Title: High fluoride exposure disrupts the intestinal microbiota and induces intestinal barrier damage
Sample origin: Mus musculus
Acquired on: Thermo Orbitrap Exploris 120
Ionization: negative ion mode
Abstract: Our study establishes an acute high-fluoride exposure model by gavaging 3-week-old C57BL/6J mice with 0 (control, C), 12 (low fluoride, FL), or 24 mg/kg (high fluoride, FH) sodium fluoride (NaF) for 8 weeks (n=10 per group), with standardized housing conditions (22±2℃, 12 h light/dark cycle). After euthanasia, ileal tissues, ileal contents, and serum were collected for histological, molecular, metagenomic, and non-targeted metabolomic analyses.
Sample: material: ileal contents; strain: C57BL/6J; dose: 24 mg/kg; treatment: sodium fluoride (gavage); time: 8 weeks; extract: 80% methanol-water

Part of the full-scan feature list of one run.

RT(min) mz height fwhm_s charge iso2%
7.48 341.7178 5.2e5 2 - -
7.48 488.6334 5.0e5 3 - -
7.48 282.8214 5.0e5 5 - -
7.48 279.6139 4.2e5 5 2 -
7.48 241.7930 4.0e5 3 - -
7.48 259.8553 4.0e5 5 - -
7.49 217.8537 2.8e6 3 - -
7.49 234.8195 2.5e6 3 - -
7.49 346.5788 1.6e6 3 2 -
7.49 214.8590 1.3e6 3 - -
7.49 257.8560 1.3e6 6 - -
7.49 236.8167 9.2e5 2 - -
7.49 299.7757 8.1e5 3 - -
7.49 235.8274 6.5e5 3 - -
7.49 414.7081 6.4e5 2 1 -
7.49 287.7752 5.1e5 3 3 -
7.49 256.8458 5.0e5 3 - -
7.49 227.9001 4.6e5 3 - -
7.49 135.8945 4.5e5 5 - -
7.49 255.7905 4.1e5 3 - -
7.49 361.7753 4.0e5 3 - -
7.49 197.8563 4.0e5 3 - -
7.49 357.7809 3.6e5 3 1 36
7.49 202.8571 3.6e5 2 - -
7.49 261.8505 3.1e6 6 - -
7.49 280.8245 1.3e6 5 - -
7.49 288.8583 1.3e6 6 1 -
7.49 306.7492 9.0e5 3 1 40
7.49 305.1241 8.8e5 11 2 -
7.49 434.7135 7.7e5 4 - -
7.49 253.7934 7.6e5 3 - -
7.49 297.7328 5.6e5 2 - -
7.49 261.7749 4.9e5 2 - -
7.49 295.7357 4.9e5 2 - -
7.49 236.8344 4.8e5 5 - -
7.49 305.7644 4.0e5 3 - -
7.49 406.6741 3.6e5 3 - -
7.50 197.8076 1.7e6 2 - -
7.50 195.8106 1.4e6 2 - -
7.50 199.8046 8.5e5 2 - -
7.50 153.8683 6.7e5 5 - -
7.50 262.8505 4.3e5 6 - -
7.50 263.7717 3.8e5 3 - -
7.50 165.8941 9.1e5 7 - -
7.50 155.8653 5.4e5 4 - -
7.50 251.8218 3.6e5 4 - -
7.51 91.0035 3.3e6 3 - -
7.51 163.8970 2.3e6 8 - -
7.51 119.9073 1.3e6 8 - -
7.51 362.7829 6.7e5 7 - -
7.51 287.6112 8.8e5 4 - -
7.52 294.6009 1.6e6 5 - -
7.52 286.6034 5.5e5 8 2 -
7.52 121.9044 3.9e5 8 - -
7.53 188.9328 6.4e5 16 - -
7.53 295.1024 5.6e5 3 - -
7.53 482.7885 5.5e5 8 - -
7.53 316.6322 4.8e5 10 - -
7.53 334.8628 4.5e5 8 - -
7.54 199.9964 7.2e5 5 - -
7.54 596.2382 5.4e5 5 1 -
7.54 592.2250 4.3e5 4 1 -
7.54 215.0017 1.1e6 5 2 -
7.55 694.1651 1.3e6 7 1 28
7.55 102.9486 8.3e5 15 - -
7.55 434.0215 5.5e5 4 1 -
7.55 453.7856 5.3e5 17 1 -
7.55 208.9913 8.5e5 4 - -
7.55 511.7916 7.4e5 8 - -
7.55 416.9947 7.4e5 3 1 8
7.55 656.7138 6.1e5 7 - -
7.55 308.8641 4.8e5 10 - -
7.56 213.9757 5.2e5 3 2 -
7.56 91.0037 3.1e6 1 - -
7.56 462.0527 9.0e5 3 1 12
7.58 348.8584 3.9e5 10 - -
7.59 326.8293 6.3e5 13 1 -
7.59 180.8993 9.2e5 19 - -
7.61 134.8650 4.3e5 7 - -
7.61 206.9724 6.0e5 14 - -
7.62 132.8676 5.8e5 8 - -
7.65 187.8608 4.2e5 9 - -
7.70 75.0086 1.1e6 18 - -
7.77 75.0086 1.2e6 9 - -
7.89 87.0086 1.1e6 22 - -
7.91 75.0086 1.2e6 5 - -
7.95 87.0086 1.3e6 4 - -
7.96 75.0086 1.2e6 1 - -
7.97 96.9599 7.2e5 14 - -
